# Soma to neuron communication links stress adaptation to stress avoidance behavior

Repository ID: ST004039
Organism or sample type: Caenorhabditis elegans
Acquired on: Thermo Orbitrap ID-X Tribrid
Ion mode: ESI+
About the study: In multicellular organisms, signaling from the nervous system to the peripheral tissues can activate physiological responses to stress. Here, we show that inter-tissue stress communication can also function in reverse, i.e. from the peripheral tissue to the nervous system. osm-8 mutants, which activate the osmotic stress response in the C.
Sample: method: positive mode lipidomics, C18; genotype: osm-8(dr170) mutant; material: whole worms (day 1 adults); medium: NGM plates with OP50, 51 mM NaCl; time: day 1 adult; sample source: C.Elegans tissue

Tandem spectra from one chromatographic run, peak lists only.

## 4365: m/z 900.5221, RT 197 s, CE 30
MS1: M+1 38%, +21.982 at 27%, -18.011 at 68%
m/z|relative abundance
184.0732|999

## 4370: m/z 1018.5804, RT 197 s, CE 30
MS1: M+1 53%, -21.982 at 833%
m/z|relative abundance
298.2009|999
1018.5877|613
581.3803|598
166.1589|510
864.5545|392
123.1177|101
184.0747|100
299.2074|89
586.1605|81
207.0838|79
352.3900|78
486.7258|75

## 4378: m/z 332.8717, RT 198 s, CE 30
m/z|relative abundance
151.0964|999
57.0698|987
202.1075|971
123.0797|869
216.1235|824
74.9180|796
61.0093|783

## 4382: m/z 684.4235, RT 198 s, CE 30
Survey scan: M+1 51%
m/z|relative abundance
184.0731|999

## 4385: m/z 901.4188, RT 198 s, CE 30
m/z|relative abundance
184.0732|999
901.4188|838
185.0768|85
104.1068|45
345.1898|33
124.9995|33
530.6359|32

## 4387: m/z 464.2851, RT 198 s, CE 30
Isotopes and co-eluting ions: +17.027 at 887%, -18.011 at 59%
m/z|relative abundance
88.9610|999
119.4020|892

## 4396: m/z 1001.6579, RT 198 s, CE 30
m/z|relative abundance
184.0742|999
172.5858|515
279.3606|493
194.0562|489
138.3068|480

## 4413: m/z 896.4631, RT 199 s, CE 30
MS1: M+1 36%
m/z|relative abundance
225.1119|999
184.0731|747
395.2065|378
713.4440|123
153.0914|97
155.1065|97
719.5942|58
226.0645|51
347.8443|48

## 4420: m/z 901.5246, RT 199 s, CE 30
m/z|relative abundance
184.0732|999
185.0769|44
104.1069|36
184.0519|31

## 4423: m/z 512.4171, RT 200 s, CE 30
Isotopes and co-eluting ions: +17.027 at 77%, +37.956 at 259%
m/z|relative abundance
133.0855|999
89.0595|804
88.1125|384
184.0730|378
59.0600|364
86.0960|328
55.9839|299

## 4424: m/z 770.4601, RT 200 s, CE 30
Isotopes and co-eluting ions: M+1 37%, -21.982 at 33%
m/z|relative abundance
184.0731|999
770.4600|52
272.7003|31

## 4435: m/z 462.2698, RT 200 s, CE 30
m/z|relative abundance
88.1117|999
448.8976|785
102.1280|773
123.1171|759
99.0438|739
353.0576|633

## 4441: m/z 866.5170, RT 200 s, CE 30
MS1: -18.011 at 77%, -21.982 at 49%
m/z|relative abundance
184.0731|999
184.0520|40
104.1070|38
683.4494|38

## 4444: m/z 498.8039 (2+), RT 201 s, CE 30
m/z|relative abundance
216.1233|999
284.6829|881
391.7425|827
123.1170|704
498.8075|416
202.1084|369
392.2446|330
285.1856|321
297.6902|217
588.2884|194
171.9715|194
780.6199|186
226.1171|174
578.2405|171

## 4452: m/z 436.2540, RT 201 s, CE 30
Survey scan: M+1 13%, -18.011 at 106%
m/z|relative abundance
339.9835|999
99.0440|862
153.1439|725
200.7849|650

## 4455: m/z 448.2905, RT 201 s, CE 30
m/z|relative abundance
88.1121|999
97.0649|469
255.3183|356
293.8446|320

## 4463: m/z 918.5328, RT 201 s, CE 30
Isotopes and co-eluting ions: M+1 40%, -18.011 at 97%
m/z|relative abundance
184.0731|999
185.0768|48
184.0519|38

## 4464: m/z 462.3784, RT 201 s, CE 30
m/z|relative abundance
97.0649|999
88.1118|714
99.0437|674
102.1279|668
50.9413|625
123.0807|613
59.0606|571
237.9682|474

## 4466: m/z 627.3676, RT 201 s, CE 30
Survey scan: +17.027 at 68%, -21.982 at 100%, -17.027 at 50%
m/z|relative abundance
104.1069|999
184.0740|505
202.8810|449
423.6960|449
93.0958|392
243.8514|382

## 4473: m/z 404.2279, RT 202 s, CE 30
m/z|relative abundance
88.1118|999
99.0434|823
106.9709|729
107.0482|726
59.0607|719
115.0742|683

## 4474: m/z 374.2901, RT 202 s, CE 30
m/z|relative abundance
88.1117|999
123.0805|922
74.0964|801
222.9291|637
257.2380|567

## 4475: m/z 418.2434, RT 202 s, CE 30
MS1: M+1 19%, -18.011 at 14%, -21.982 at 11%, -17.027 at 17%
m/z|relative abundance
88.1120|999
266.2565|578
246.3040|466
211.1724|431
121.1010|414

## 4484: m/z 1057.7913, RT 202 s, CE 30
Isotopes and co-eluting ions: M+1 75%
m/z|relative abundance
529.3998|999
184.0739|985
887.4971|266
975.0253|249
991.5731|235
159.1075|222

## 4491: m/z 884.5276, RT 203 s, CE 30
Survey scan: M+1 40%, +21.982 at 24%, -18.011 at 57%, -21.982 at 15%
m/z|relative abundance
184.0732|999
884.5336|38

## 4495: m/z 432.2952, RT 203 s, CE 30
m/z|relative abundance
88.1121|999
119.0849|659
340.3810|339
139.1118|325
123.0801|296
281.8897|294
145.8495|277

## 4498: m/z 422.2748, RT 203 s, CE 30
m/z|relative abundance
215.8780|999
76.8991|960
67.7005|771

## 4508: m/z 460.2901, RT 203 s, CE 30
m/z|relative abundance
119.0855|999
88.1116|786
59.0603|564
307.8809|301
85.1113|265

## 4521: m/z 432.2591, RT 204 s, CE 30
m/z|relative abundance
88.1120|999
119.0852|454
189.1867|288
99.0432|273
113.0603|264
231.7349|250

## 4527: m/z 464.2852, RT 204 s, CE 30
m/z|relative abundance
88.1119|999
276.9704|764
100.8744|673
55.9644|622
61.9576|599
61.9530|592
133.9101|554
204.8975|537

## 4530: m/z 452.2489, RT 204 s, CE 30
m/z|relative abundance
239.1482|999
89.0593|835
133.0853|660
335.2919|488
113.0603|476
256.8116|462
296.8062|458

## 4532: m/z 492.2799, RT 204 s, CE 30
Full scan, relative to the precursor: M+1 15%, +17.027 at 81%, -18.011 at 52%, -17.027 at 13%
m/z|relative abundance
363.1710|999
88.1120|704
75.8987|449
75.9047|427

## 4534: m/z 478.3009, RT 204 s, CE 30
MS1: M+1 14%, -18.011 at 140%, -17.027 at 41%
m/z|relative abundance
113.0595|999
88.1121|800
337.2714|697
97.0647|585
123.0800|573
266.7453|474

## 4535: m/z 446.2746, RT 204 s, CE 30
m/z|relative abundance
88.1121|999
102.1274|467
123.1164|390
182.9793|318

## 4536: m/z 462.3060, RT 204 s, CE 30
m/z|relative abundance
88.1121|999
102.1278|619
339.2905|576
299.0594|467

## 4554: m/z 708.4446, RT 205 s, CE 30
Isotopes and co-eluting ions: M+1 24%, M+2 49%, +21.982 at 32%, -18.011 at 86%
m/z|relative abundance
184.0731|999
185.0774|46
86.0960|44
525.3563|35
179.0189|32
184.0522|31

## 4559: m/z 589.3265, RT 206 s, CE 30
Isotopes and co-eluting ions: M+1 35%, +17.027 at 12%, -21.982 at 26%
m/z|relative abundance
102.0910|999
202.1062|673
137.0601|552
239.8969|524
320.3203|521

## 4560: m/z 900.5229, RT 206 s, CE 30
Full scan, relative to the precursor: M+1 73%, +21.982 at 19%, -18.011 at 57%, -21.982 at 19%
m/z|relative abundance
184.0731|999
184.0520|45

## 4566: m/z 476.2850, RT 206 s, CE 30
m/z|relative abundance
59.0604|999
88.1119|468
99.0440|453
137.0977|336
52.9457|299
468.8894|278

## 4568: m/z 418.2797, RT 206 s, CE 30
m/z|relative abundance
266.2568|999
340.2927|919
88.1119|881
265.2543|726
59.0603|692
193.8911|596
210.0413|591
91.9863|533

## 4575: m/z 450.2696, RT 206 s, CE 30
m/z|relative abundance
88.1121|999
99.0439|639
97.0648|627
381.6954|434
348.6650|411
123.0811|386
239.9496|384
143.1229|380

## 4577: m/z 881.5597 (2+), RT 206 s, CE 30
m/z|relative abundance
184.0732|999
881.5632|368
184.1693|179
202.1075|101
385.2700|87
1578.9600|78
1579.9351|76
1295.7800|75
166.1591|56
731.4734|55
284.1837|51
467.3492|47
1296.8011|45
730.9784|43

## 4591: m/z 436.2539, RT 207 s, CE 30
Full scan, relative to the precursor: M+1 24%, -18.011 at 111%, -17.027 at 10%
m/z|relative abundance
182.9985|999
328.2228|872
57.0633|871
282.0320|863
280.8690|820

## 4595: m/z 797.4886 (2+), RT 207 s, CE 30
m/z|relative abundance
797.4883|999
184.0735|650
216.1232|431
202.1064|262
360.1653|176
690.4342|150
689.9251|139
385.2710|136
589.3777|120
646.3982|115
285.1813|104
184.1699|99
1295.7848|98
284.1881|98

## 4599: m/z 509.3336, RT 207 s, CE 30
m/z|relative abundance
368.2872|999
466.2907|297
184.0733|193
367.2838|169
104.1067|134
346.3351|61
448.2792|56
369.2899|41
95.0855|39
120.9663|36
509.3358|35
83.0856|32

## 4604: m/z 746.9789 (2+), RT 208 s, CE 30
m/z|relative abundance
184.0731|999
746.9803|579
216.1235|156
184.1699|98
639.9241|82
298.2018|61
696.9368|56
1195.7350|50
596.8860|48
376.2720|45
453.9518|45
185.0760|44
260.1472|44
1309.8024|43

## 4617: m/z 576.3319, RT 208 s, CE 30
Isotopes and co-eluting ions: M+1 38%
m/z|relative abundance
119.0852|999
263.1277|141
133.0645|133

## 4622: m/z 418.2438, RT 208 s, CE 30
m/z|relative abundance
340.2922|999
266.2572|719
265.2524|719
95.0855|498
109.1012|473
81.0696|402
248.2444|396
247.2430|380
83.0855|357
88.1122|357
339.2893|354
99.0442|334
329.0959|302
96.0894|296

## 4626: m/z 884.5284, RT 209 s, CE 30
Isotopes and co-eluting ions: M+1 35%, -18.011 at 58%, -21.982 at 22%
m/z|relative abundance
184.0731|999
884.5325|45

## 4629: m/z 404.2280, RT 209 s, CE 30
m/z|relative abundance
88.1119|999
97.0650|543
53.9972|505
225.1485|503
98.9342|485
97.9859|414
52.0218|404

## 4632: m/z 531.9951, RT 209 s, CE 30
m/z|relative abundance
119.0853|999
133.0646|120
120.0886|100
104.1067|31

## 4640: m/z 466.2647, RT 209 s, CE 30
m/z|relative abundance
88.1114|999
121.1008|875
117.0239|873
89.0732|785
283.2790|776
135.9495|755
325.3385|726
295.3021|719

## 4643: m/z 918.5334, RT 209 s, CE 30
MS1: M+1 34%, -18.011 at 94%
m/z|relative abundance
184.0731|999
184.0521|38
185.0769|38

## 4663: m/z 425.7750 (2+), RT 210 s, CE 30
m/z|relative abundance
425.7750|999
284.6831|584
384.7346|440
123.1169|309
385.2378|172
285.1855|171
202.1081|151
184.1335|131
284.1881|112
97.0654|81
264.6668|81
349.4614|70
184.0767|68
148.3031|67

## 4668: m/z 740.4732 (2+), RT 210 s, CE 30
m/z|relative abundance
184.0730|999
740.4694|897
246.1334|426
476.3143|303
618.4096|268
202.1079|211
548.3420|198
476.8195|196
184.1701|188
589.3757|185
617.9103|140
325.7225|132
1151.7440|129
285.1810|106

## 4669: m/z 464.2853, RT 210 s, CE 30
m/z|relative abundance
171.1382|999
88.1123|426
99.0449|373
123.0808|355
139.1635|290
130.9538|273
78.1092|271

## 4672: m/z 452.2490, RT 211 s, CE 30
m/z|relative abundance
133.0858|999
239.1487|986
89.0594|865
177.1117|533
109.1016|512
113.0601|511
50.9858|460
304.8805|434
305.3015|392

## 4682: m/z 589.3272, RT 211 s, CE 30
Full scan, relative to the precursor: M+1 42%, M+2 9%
m/z|relative abundance
119.0856|999
184.0745|797
123.1170|682
88.1117|597

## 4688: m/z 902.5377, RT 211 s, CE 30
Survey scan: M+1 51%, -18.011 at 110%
m/z|relative abundance
184.0732|999
185.0776|30

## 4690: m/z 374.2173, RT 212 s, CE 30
m/z|relative abundance
88.1119|999
123.0801|696
332.0025|598
357.3837|577
56.0529|530

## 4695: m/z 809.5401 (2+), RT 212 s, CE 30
m/z|relative abundance
809.5389|999
184.0733|779
1435.9265|206
1434.9158|203
202.1074|183
385.2699|181
658.9429|131
1151.7344|103
467.3422|98
166.1588|93
617.9053|92
1436.9126|87
485.2878|84
659.4465|83
